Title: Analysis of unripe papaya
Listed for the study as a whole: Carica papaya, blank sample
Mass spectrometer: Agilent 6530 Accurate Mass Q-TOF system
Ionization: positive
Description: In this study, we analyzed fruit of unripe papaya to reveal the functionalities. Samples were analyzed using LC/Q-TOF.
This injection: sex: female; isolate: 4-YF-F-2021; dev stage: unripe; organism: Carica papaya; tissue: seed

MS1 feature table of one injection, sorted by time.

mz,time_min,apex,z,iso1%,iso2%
449.332,37.06,1.3e3,-,-,-
303.286,37.07,1.2e3,-,-,-
450.350,37.07,1.3e3,-,-,-
163.132,37.08,2.9e3,-,-,-
627.497,37.09,1.3e3,1,47,-
449.331,37.10,1.3e3,-,-,-
405.302,37.11,1.2e3,-,-,-
245.191,37.11,1.5e3,-,-,-
433.325,37.12,1.3e3,-,-,-
193.147,37.14,1.3e3,-,-,-
405.297,37.14,1.3e3,-,-,-
163.131,37.14,2.6e3,-,-,-
397.455,37.14,1.3e3,-,-,-
698.586,37.15,1.5e3,-,-,-
638.598,37.15,1.4e3,-,-,-
516.420,37.16,1.4e3,-,-,-
428.370,37.16,1.2e3,-,-,-
684.558,37.16,1.3e3,-,-,-
450.351,37.16,1.2e3,-,-,-
572.432,37.17,1.2e3,-,-,-
516.420,37.18,1.5e3,-,-,-
172.096,37.18,2.5e3,-,-,-
616.462,37.19,1.2e3,-,-,-
414.355,37.19,1.1e3,-,-,-
698.586,37.20,1.6e3,-,-,-
399.234,37.20,1.6e3,-,-,-
449.332,37.20,1.2e3,-,-,-
452.361,37.21,2.1e3,-,-,-
291.194,37.21,2.1e3,-,-,-
712.601,37.21,1.7e3,-,-,-
207.160,37.21,1.2e3,-,-,-
740.632,37.22,1.7e3,-,-,-
1194.808,37.22,1.2e3,1,105,-
179.069,37.23,2.8e3,-,-,-
440.355,37.23,1.3e3,-,-,-
1195.806,37.23,1.2e3,-,-,-
452.369,37.24,2.0e3,1,46,-
291.193,37.24,2.0e3,-,-,-
172.096,37.25,2.7e3,-,-,-
130.049,37.25,2.1e3,-,-,-
428.378,37.25,1.2e3,-,-,-
227.179,37.26,1.4e3,-,-,-
616.465,37.26,1.2e3,-,-,-
392.286,37.27,2.5e3,-,-,-
489.394,37.27,1.9e3,-,-,-
447.344,37.28,1.3e3,-,-,-
433.329,37.28,1.9e3,-,-,-
628.367,37.28,1.5e3,-,-,-
449.330,37.28,1.4e3,2,30,-
427.371,37.29,3.3e3,-,-,-
312.362,37.29,1.2e3,-,-,-
399.230,37.29,1.4e3,-,-,-
405.300,37.29,1.2e3,-,-,-
193.145,37.30,1.4e3,-,-,-
229.197,37.34,1.3e3,-,-,-
399.232,37.34,1.4e3,-,-,-
427.307,37.36,1.3e3,-,-,-
227.180,37.36,1.2e3,-,-,-
421.319,37.37,1.2e3,-,-,-
384.344,37.40,2.7e3,-,-,-
338.339,37.40,1.9e3,-,-,-
417.359,37.40,1.5e3,-,-,-
417.362,37.44,1.6e3,-,-,-
399.236,37.47,1.4e3,-,-,-
518.403,37.49,1.3e3,-,-,-
399.231,37.49,1.2e3,-,-,-
428.377,37.49,1.2e3,-,-,-
291.193,37.50,1.4e3,-,-,-
155.149,37.51,1.2e3,-,-,-
403.230,37.53,1.2e3,-,-,-
616.461,37.53,1.2e3,-,-,-
449.333,37.54,1.3e3,-,-,-
117.091,37.54,1.2e3,-,-,-
688.195,37.54,2.2e3,-,-,-
712.602,37.54,1.2e3,-,-,-
658.515,37.55,1.2e3,-,-,-
656.517,37.56,1.3e3,-,-,-
684.566,37.56,1.3e3,-,-,-
405.296,37.56,1.3e3,-,-,-
726.615,37.56,1.3e3,-,-,-
712.600,37.57,1.2e3,1,58,-
663.453,37.58,1.2e3,-,-,-
172.097,37.58,2.6e3,-,-,-
312.358,37.58,1.3e3,-,-,-
230.245,37.58,1.2e3,-,-,-
392.284,37.58,2.1e3,-,-,-
399.236,37.58,1.3e3,-,-,-
427.306,37.59,1.2e3,-,-,-
193.143,37.59,1.2e3,-,-,-
656.523,37.60,1.6e3,-,-,-
312.364,37.61,1.3e3,-,-,-
130.158,37.61,2.2e3,-,-,-
516.420,37.62,1.3e3,-,-,-
291.197,37.62,1.2e3,-,-,-
688.203,37.64,1.9e3,-,-,-
179.072,37.64,1.3e3,-,-,-
130.050,37.64,1.8e3,-,-,-
392.288,37.65,2.4e3,-,-,-
471.343,37.65,1.2e3,-,-,-
698.587,37.65,1.5e3,-,-,-
